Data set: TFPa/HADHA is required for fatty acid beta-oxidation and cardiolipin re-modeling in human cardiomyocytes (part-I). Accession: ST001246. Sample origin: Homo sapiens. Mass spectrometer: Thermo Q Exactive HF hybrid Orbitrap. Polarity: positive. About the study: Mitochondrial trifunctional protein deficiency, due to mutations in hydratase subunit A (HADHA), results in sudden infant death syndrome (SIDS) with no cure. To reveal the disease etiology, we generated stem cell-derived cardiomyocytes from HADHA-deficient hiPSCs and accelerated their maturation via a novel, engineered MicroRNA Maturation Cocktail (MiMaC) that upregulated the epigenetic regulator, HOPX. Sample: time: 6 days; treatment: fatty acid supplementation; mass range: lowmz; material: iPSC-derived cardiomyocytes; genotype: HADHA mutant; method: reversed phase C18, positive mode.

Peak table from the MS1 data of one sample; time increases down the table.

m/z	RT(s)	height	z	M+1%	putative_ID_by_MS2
790.5741	284	1.2e7	1	50	C46H81NO7P+
577.5188	284	8.2e6	1	43	C37H69O4+
854.5747	284	5.2e6	1	49	C43H85NO13P+
661.5278	284	2.7e6	1	46
339.2892	284	2.6e6	1	19
369.3514	285	2.3e7	1	31	C27H45+
832.5848	285	1.6e7	-	-	C48H82NO8P [M+H]+
776.5798	285	1.6e7	1	48
836.5433	285	1.2e7	1	69	PS 40:6, C46H78NO10P [M+H]+
859.5302	285	3.1e6	1	45
834.5914	285	2.4e6	1	21
722.5120	285	2.3e6	1	43
833.5883	286	8.4e6	-	-
205.0859	286	5.6e6	1	14	C12H13O3+
754.5355	287	4.7e6	1	38
909.5463	287	4.3e6	1	59
858.5996	287	2.8e6	1	51
732.5538	288	4.9e8	1	45
627.5343	288	9.1e7	1	44	C41H71O4+
904.5904	288	8.5e7	1	53	PI 38:4, C47H83O13P [M+NH4]+
887.5640	288	3.5e7	1	55
279.1590	288	3.0e7	1	18
766.5737	288	1.7e7	1	50	C44H81NO7P+
429.3723	288	9.9e6	1	30	C29H49O2+
603.5341	288	5.9e6	1	41	C39H72O5 [M+H-H2O]+
183.1350	288	5.0e6	-	-
880.5910	288	4.4e6	1	49
183.1402	288	3.4e6	-	-
392.2873	288	2.6e6	-	-
183.3857	288	2.3e6	-	-
863.5638	288	2.2e6	1	45
705.5904	290	1.7e7	1	42	C39H82N2O6P+
762.5280	290	3.6e6	1	39	PS 34:1, C40H76NO10P [M+H]+
792.5862	290	3.0e6	1	62	C46H83NO7P+
782.5694	290	8.6e8	1	49
195.6387	290	9.0e6	2	13
195.6445	290	5.7e6	2	13
195.8894	290	4.4e6	-	-
195.8952	290	2.7e6	-	-
722.5117	292	1.2e7	1	48	C41H73NO7P+
804.5510	292	7.7e6	1	55
812.5426	294	6.2e6	1	49
830.5658	294	2.7e6	1	61
808.5847	294	2.6e8	1	51
577.5185	294	6.4e6	1	48	C37H69O4+
766.5584	294	5.9e6	1	45	C40H81NO10P+
790.5377	294	2.9e6	1	48
202.1424	294	2.7e6	2	15
748.5275	295	1.3e7	1	51	C43H74NO7P [M+H]+
838.5587	295	8.6e6	1	53
758.5694	296	8.8e8	1	47	C42H81NO8P+
189.6388	296	9.3e6	2	11
189.8894	296	4.3e6	-	-
834.6003	297	1.3e7	1	51	C48H84NO8P [M+H]+
717.5903	297	9.5e6	1	42
189.6443	297	6.3e6	-	-
189.8949	297	2.7e6	-	-
149.0233	297	1.1e7	-	-	C8H5O3+
780.5508	297	1.0e7	1	48	C42H80NO8P [M+Na]+
788.5432	297	4.0e6	1	43	PS 36:2, C42H78NO10P [M+H]+
784.5852	300	4.2e8	1	49
740.5226	300	2.0e7	1	47	PE 36:4, C41H74NO8P [M+H]+
196.1427	300	4.5e6	2	12
196.1485	300	2.8e6	-	-
196.3934	300	2.1e6	-	-
806.5665	301	1.2e7	1	48
149.0233	301	1.4e7	-	-	C8H5O3+
720.5539	301	7.1e6	1	43	C39H79NO8P+
149.0233	302	1.5e7	-	-	C8H5O3+
629.5501	302	3.1e6	1	48
509.5039	304	8.7e6	1	36	C32H65N2O2+
692.5589	304	3.2e6	1	43	C38H79NO7P+
906.6066	304	2.4e6	1	58
766.5385	304	5.9e7	1	47	C43H77NO8P+
766.5739	305	1.0e8	1	49	PC O-36:5, C44H80NO7P [M+H]+
716.5223	306	7.1e6	1	43	C39H75NO8P+
792.5534	306	4.9e6	1	55	C45H79NO8P+
746.5695	306	1.8e7	1	41
748.5274	306	9.4e6	1	48
430.3800	308	2.0e7	1	46
814.5594	308	1.8e7	1	52
429.3725	308	9.0e6	-	-
391.2842	308	6.7e6	1	26
716.5589	308	5.0e6	1	44	PC O-32:2, C40H78NO7P [M+H]+
838.5590	308	3.0e6	1	66
165.0910	308	2.1e6	-	-
792.5899	308	1.1e8	1	52	PC O-38:6, C46H82NO7P [M+H]+
796.5834	308	4.3e6	1	54
810.6005	309	8.7e7	1	52	C46H84NO8P [M+H]+
742.5384	309	2.3e7	1	41	C41H77NO8P+
149.0233	309	1.8e7	1	10	C8H5O3+
774.5434	309	9.0e6	1	52	C45H77NO7P+
818.6057	310	5.1e6	1	56
832.5826	310	2.6e6	1	52
790.5722	311	3.8e6	1	44
768.5901	311	1.0e8	1	47	C44H82NO7P [M+H]+
742.5743	311	2.5e7	1	47	PC O-34:3, C42H80NO7P [M+H]+
130.1590	311	2.1e7	-	-	C8H20N+
141.0004	311	3.3e6	1	6
149.0233	312	1.6e7	-	-	C8H5O3+
186.0581	312	5.6e6	-	-
629.5502	313	2.0e7	1	48
718.5746	313	7.8e6	1	36	C40H80NO7P [M+H]+
889.5796	313	6.7e6	1	55
860.6160	313	6.0e6	1	57
794.6056	314	8.9e7	1	51	C46H84NO7P [M+H]+
906.6063	314	1.6e7	1	57	PI 38:3, C47H85O13P [M+NH4]+
772.5846	314	5.9e6	1	47	C43H82NO8P [M+H]+
731.6065	314	3.5e8	1	47	C41H84N2O6P+
753.5882	314	4.5e6	1	38	C41H83N2NaO6P+
182.8981	314	3.7e6	-	-
182.9033	314	2.4e6	-	-
820.6209	315	4.1e6	1	48	C48H86NO7P [M+H]+
784.5849	316	1.9e8	1	49
724.5281	317	1.7e8	1	44
744.5898	317	1.9e7	1	47
834.5997	317	3.6e6	1	52	C48H84NO8P [M+H]+
756.5514	319	4.0e6	1	43
734.5698	320	8.2e8	1	44
750.5429	320	2.1e8	1	49	C43H77NO7P+
836.6160	320	1.2e7	1	56
183.6389	320	8.5e6	-	-
770.6043	320	6.6e6	1	48
840.5748	320	6.4e6	1	55
183.6442	320	5.6e6	2	12
768.5525	320	4.6e6	1	49
183.8896	320	3.8e6	-	-
605.5499	320	3.6e6	1	44	C39H73O4+
183.8949	320	2.4e6	-	-
187.6322	320	2.3e6	-	-
776.5579	321	1.1e7	1	56	C45H78NO7P [M+H]+
757.6218	321	4.3e6	1	46	C43H86N2O6P+
782.5663	322	5.1e6	1	61
760.5855	323	2.4e9	1	46	PC 34:1, C42H82NO8P [M+H]+
190.1428	323	2.5e7	2	12
190.1484	323	1.6e7	-	-
190.3933	323	1.2e7	-	-
190.3989	323	7.4e6	-	-
700.5281	323	5.9e6	1	33	C39H75NO7P+
184.0733	323	4.2e6	-	-	C5H15NO4P+
786.8568	324	2.2e6	-	-
761.6696	324	6.9e6	1	30
761.6512	325	5.7e6	-	-
760.7129	325	3.4e6	-	-
754.8520	325	2.8e6	-	-
581.5415	326	2.1e6	-	-
726.5435	327	8.1e6	1	49	C41H76NO7P [M+H]+
798.6013	327	2.7e6	1	56
786.6011	327	1.1e9	1	49	C44H85NO8P+
810.6004	327	3.1e8	1	52	C46H84NO8P [M+H]+
790.5587	327	6.4e7	1	49
579.5345	327	2.2e7	1	43	C37H71O4+
768.5785	327	1.5e7	1	39	C40H83NO10P+
196.6466	327	1.1e7	2	14
742.5384	327	1.1e7	1	46	C41H77NO8P+
770.6054	327	8.9e6	1	49
196.6524	327	7.4e6	-	-
196.8973	327	5.3e6	-	-
196.9032	327	3.6e6	-	-
202.6464	327	3.0e6	-	-
816.5750	327	3.0e6	-	-
149.0234	329	1.6e7	-	-	C8H5O3+
836.6162	329	3.4e7	1	58
808.5828	329	9.8e6	1	54
733.6222	329	8.0e6	1	40	C41H85N2O6P [M+H]+
794.5681	329	6.1e6	1	42
738.5436	329	4.4e6	1	45
520.5087	329	4.3e6	1	32
790.6099	329	3.3e6	-	-
692.5223	329	2.9e6	1	42
768.5531	330	2.4e7	1	48
538.5194	330	1.3e7	1	40	Cer 34:1;O2, C34H67NO3 [M+H]+
748.5854	330	7.1e6	1	47	C41H82NO8P [M+H]+
490.4253	332	2.0e7	1	35	C31H56NO3+
473.3988	332	3.7e6	1	33
768.5902	332	1.4e7	1	51	PC O-36:4, C44H82NO7P [M+H]+
726.5435	333	6.0e6	-	-
718.5386	334	3.4e7	1	43	PE 34:1, C39H76NO8P [M+H]+
163.1328	335	3.4e6	-	-
149.0234	335	1.7e7	-	-	C8H5O3+
745.6226	335	2.1e6	1	59
768.5539	337	2.1e8	1	49
718.5744	337	8.8e7	1	44	PC O-32:1, C40H80NO7P [M+H]+
149.0233	337	2.0e7	-	-	C8H5O3+
794.6053	337	1.7e7	1	56	C46H84NO7P [M+H]+
820.6212	337	4.8e6	1	54
738.5436	337	4.4e6	-	-
790.5311	337	2.1e6	1	43
829.6792	337	2.1e6	1	62
744.5545	338	4.4e7	1	47
794.5684	338	9.2e6	1	53	C45H81NO8P+
748.5848	338	5.0e6	1	48	C41H82NO8P [M+H]+
744.5898	340	1.7e8	1	47
796.6199	340	2.5e7	1	45
149.0233	340	2.4e7	-	-	C8H5O3+
766.5719	340	5.2e6	1	49
822.6363	340	4.2e6	1	53
862.6319	340	2.5e6	-	-
766.5348	340	2.2e6	1	46
742.5724	342	3.1e6	1	40
720.5902	342	1.1e8	1	45	C40H83NO7P+
794.6056	343	2.8e7	1	52	C46H84NO7P [M+H]+
774.6002	343	1.8e7	1	47
638.6556	343	3.9e6	1	46
834.5983	343	3.0e6	1	57
812.6162	343	1.3e8	1	51	C46H87NO8P+
537.5352	343	4.8e7	1	37
624.6398	343	1.0e7	1	40
752.5584	344	4.6e7	1	46
770.6053	344	3.2e7	1	48
726.5432	344	2.3e7	1	48
776.5580	344	4.4e6	1	48	C45H79NO7P+
820.6209	344	3.5e6	1	58
815.6254	344	3.4e6	-	-
532.4393	344	2.6e6	-	-
746.6060	345	1.5e8	1	46
842.5905	346	1.0e7	1	59	PS 40:3, C46H84NO10P [M+H]+
853.3778	346	3.8e6	1	55
768.5879	346	3.1e6	1	55
149.0234	346	1.9e7	-	-	C8H5O3+
838.6321	347	2.1e7	1	53
778.5742	347	5.8e6	1	47	C45H80NO7P [M+H]+
158.0270	348	9.3e6	1	6
796.6214	349	2.0e7	1	49
772.6210	349	1.7e7	1	46	PC O-36:2, C44H86NO7P [M+H]+
676.5279	349	4.2e6	1	39	C37H74NO7P [M+H]+
131.1623	349	2.2e6	1	4
552.5351	350	1.9e7	1	36	Cer 35:1;O2, C35H69NO3 [M+H]+
750.5584	350	1.8e7	1	53
764.5740	350	7.9e6	1	51
534.5244	350	5.9e6	1	42	Cer 35:1;O2, C35H69NO3 [M+H-H2O]+
574.5170	350	4.7e6	1	41
708.5128	350	3.8e6	1	47
663.4537	351	2.2e7	1	48
680.4805	351	1.0e7	1	46
149.0233	352	2.5e7	-	-	C8H5O3+
724.5254	352	3.0e6	1	40
702.5433	353	5.0e7	1	43	C39H76NO7P [M+H]+
770.5690	353	1.2e7	-	-	C43H81NO8P+
752.5589	355	1.1e8	1	48
812.6162	355	9.2e7	1	52	C46H87NO8P+
759.6371	355	6.9e7	1	48	C43H87N2O6P [M+H]+
149.0233	355	1.9e7	-	-	C8H5O3+
785.6525	355	1.5e7	1	50	C45H90N2O6P+
771.5726	355	5.0e6	1	27
774.5399	355	2.6e6	1	48
728.5589	356	2.3e7	1	45	C41H78NO7P [M+H]+
778.5742	356	1.7e7	1	54
762.6006	357	1.4e8	1	48	PC 34:0, C42H84NO8P [M+H]+
163.1328	357	3.3e6	-	-
784.5832	358	4.3e6	1	49	C42H84NNaO8P+
811.6683	360	1.7e7	1	53	C47H92N2O6P+
796.6209	360	9.8e6	1	50
810.5979	361	1.4e7	1	51	C44H86NNaO8P+
788.5301	361	2.5e6	1	42
788.6167	363	4.4e8	1	49	C44H87NO8P+
197.1505	363	4.5e6	2	13
197.1564	363	2.9e6	2	14
197.4012	363	2.1e6	-	-
814.6319	364	3.5e7	1	54	PC 38:2, C46H88NO8P [M+H]+
796.5843	364	5.9e6	1	48	C45H83NO8P+
551.5509	364	4.2e6	1	41
822.6370	364	3.5e6	1	57
770.5695	365	5.2e7	1	48	PE 38:3, C43H80NO8P [M+H]+
792.5513	366	3.7e6	1	55	C43H80NNaO8P+
798.6367	367	1.2e7	1	53	PC O-38:3, C46H88NO7P [M+H]+
149.0233	367	2.1e7	1	10	C8H5O3+
634.5405	367	3.2e6	1	46
720.5540	368	1.0e7	1	43	PE 34:0, C39H78NO8P [M+H]+
131.1624	369	2.2e6	-	-
566.5507	371	1.6e7	1	40	Cer 36:1;O2, C36H71NO3 [M+H]+
588.5325	371	5.3e6	1	41
824.6521	371	3.4e6	1	47	PC O-40:4, C48H90NO7P [M+H]+
548.5401	371	5.3e6	1	35	Cer 36:1;O2, C36H71NO3 [M+H-H2O]+
796.6214	371	4.9e6	1	54
660.5563	371	2.9e6	1	46	DG 38:5, C41H70O5 [M+NH4]+
149.0233	372	2.2e7	-	-	C8H5O3+
746.5701	373	5.3e7	1	46
754.5743	373	3.4e7	1	48
840.6476	373	5.0e6	1	51
768.5512	373	3.0e6	1	47
799.6700	373	4.7e6	1	55	SM 41:2;O2, C46H91N2O6P [M+H]+
831.6949	374	5.5e6	1	56
772.5849	374	3.7e6	1	49	C43H83NO8P+
776.5564	374	2.4e6	1	50
149.0233	375	2.4e7	-	-	C8H5O3+
610.5404	375	5.7e6	1	38
746.6053	375	4.7e6	1	43
615.4958	376	2.7e6	1	43
798.6371	376	2.5e6	1	40	PC O-38:3, C46H88NO7P [M+H]+
772.6212	379	5.4e6	1	49	PC O-36:2, C44H86NO7P [M+H]+
324.2169	380	2.6e6	-	-	C18H30NO4+
131.1624	380	2.2e6	-	-
163.1328	381	3.5e6	-	-
748.6215	382	1.4e7	1	50	C42H87NO7P+
840.6477	382	1.0e7	1	56
780.5902	382	7.6e6	1	55	C45H82NO7P [M+H]+
754.5744	383	1.1e7	1	49	C43H80NO7P [M+H]+
776.5564	383	2.2e6	-	-
565.5667	385	8.9e7	1	41	C36H73N2O2+
652.6715	385	2.7e7	1	47
666.6871	385	1.1e7	1	47
610.6256	385	5.2e6	1	42
774.6366	385	2.9e6	1	52	PC O-36:1, C44H88NO7P [M+H]+
587.5485	385	8.1e6	1	43
301.1410	388	6.8e6	1	19
704.5591	388	2.9e6	1	46	PE O-34:1, C39H78NO7P [M+H]+
149.0233	389	2.2e7	-	-	C8H5O3+
813.6846	393	2.1e8	1	53	C47H94N2O6P+
730.5746	393	1.3e7	1	47	C41H81NO7P+
798.6007	393	9.7e6	1	51	C45H85NO8P+
203.4174	393	2.1e6	2	16
163.1328	394	3.1e6	-	-
787.6689	394	8.7e7	1	50
835.6661	394	1.7e7	1	57	C47H93N2NaO6P+
790.6316	395	2.7e6	1	46	PC 36:0, C44H88NO8P [M+H]+
149.0234	396	2.1e7	-	-	C8H5O3+
809.6511	396	7.9e6	1	49
816.6475	396	7.1e6	1	48	PC 38:1, C46H90NO8P [M+H]+
579.5824	398	2.4e6	1	39
548.5040	399	3.3e7	1	39	C35H66NO3+
131.1624	399	2.3e6	-	-
475.4147	399	2.2e6	1	36
576.5358	400	2.3e6	1	44
149.0234	402	2.7e7	-	-	C8H5O3+
591.4961	402	4.2e6	1	41
586.5407	402	2.1e6	1	41	DG 32:0, C35H68O5 [M+NH4]+
163.1329	405	3.4e6	-	-
579.5825	406	5.3e6	1	43
149.0234	407	3.0e7	1	9	C8H5O3+
612.5564	407	1.7e7	1	42	DG 34:1, C37H70O5 [M+NH4]+
617.5117	407	1.5e7	1	44
662.5722	407	1.5e7	1	45	DG 38:4, C41H72O5 [M+NH4]+
667.5275	407	1.4e7	1	46
638.5721	411	4.7e6	1	46	DG 36:2, C39H72O5 [M+NH4]+
141.0004	411	3.3e6	-	-
149.0234	412	2.3e7	-	-	C8H5O3+
643.5274	412	4.0e6	1	41
594.5822	412	2.6e6	1	40
782.6061	412	6.4e6	1	50	C45H84NO7P [M+H]+
131.1624	412	2.4e6	-	-
804.5882	412	2.1e6	1	50
131.1624	416	2.4e6	1	5
163.1329	419	3.4e6	-	-
593.5981	426	7.7e7	1	42
149.0234	426	2.3e7	-	-	C8H5O3+
680.7032	426	2.0e7	1	47
615.5800	426	1.4e7	1	46
694.7188	426	8.5e6	1	52
638.6577	426	3.4e6	1	58
131.1624	426	2.5e6	-	-
163.1329	428	3.3e6	-	-
149.0234	429	2.1e7	-	-	C8H5O3+
149.0234	432	2.2e7	-	-	C8H5O3+
163.1329	432	3.5e6	-	-
838.6856	433	2.2e6	1	25
141.0004	433	2.9e6	-	-
815.7006	434	1.5e7	1	54	C47H96N2O6P+
837.6823	434	4.1e6	-	-
149.0234	436	2.3e7	-	-	C8H5O3+
669.5431	436	3.7e6	1	42
664.5878	436	3.2e6	1	51
131.1623	436	2.5e6	-	-
131.1624	441	2.7e6	-	-
149.0234	442	2.4e7	1	9	C8H5O3+
149.0234	445	2.4e7	-	-	C8H5O3+
645.5431	446	2.5e6	1	43
647.4590	448	7.6e6	1	47
149.0234	449	2.3e7	-	-	C8H5O3+
141.0004	449	3.7e6	-	-
648.6292	450	1.1e7	1	48	Cer 42:2;O2, C42H81NO3 [M+H]+
670.6111	450	7.9e6	1	45
630.6185	450	2.8e6	1	50	Cer 42:2;O2, C42H81NO3 [M+H-H2O]+
622.6134	451	3.8e6	1	44	Cer 40:1;O2, C40H79NO3 [M+H]+
644.5954	451	2.8e6	1	40
163.1329	452	3.4e6	-	-
149.0234	458	2.5e7	-	-	C8H5O3+
149.0234	461	2.2e7	-	-	C8H5O3+
149.0234	463	2.5e7	1	9	C8H5O3+
131.1624	465	2.7e6	-	-
269.2264	466	2.7e7	1	22
149.0234	466	2.6e7	1	9	C8H5O3+
163.1328	468	3.2e6	-	-
131.1624	473	2.7e6	-	-
163.1329	477	3.2e6	-	-
149.0234	477	2.6e7	-	-	C8H5O3+
141.0004	477	3.0e6	-	-
131.1624	479	2.6e6	-	-
149.0234	482	3.2e7	-	-	C8H5O3+
672.6269	489	4.3e6	1	42
650.6449	489	4.0e6	1	48	Cer 42:1;O2, C42H83NO3 [M+H]+
163.1329	490	3.4e6	-	-
131.1624	491	2.8e6	-	-
149.0234	494	2.6e7	-	-	C8H5O3+
149.0234	496	2.5e7	-	-	C8H5O3+
163.1329	496	3.4e6	-	-
149.0234	500	3.5e7	1	9	C8H5O3+
413.2663	500	4.7e6	1	26
131.1624	500	2.9e6	-	-
301.1411	502	1.9e7	-	-
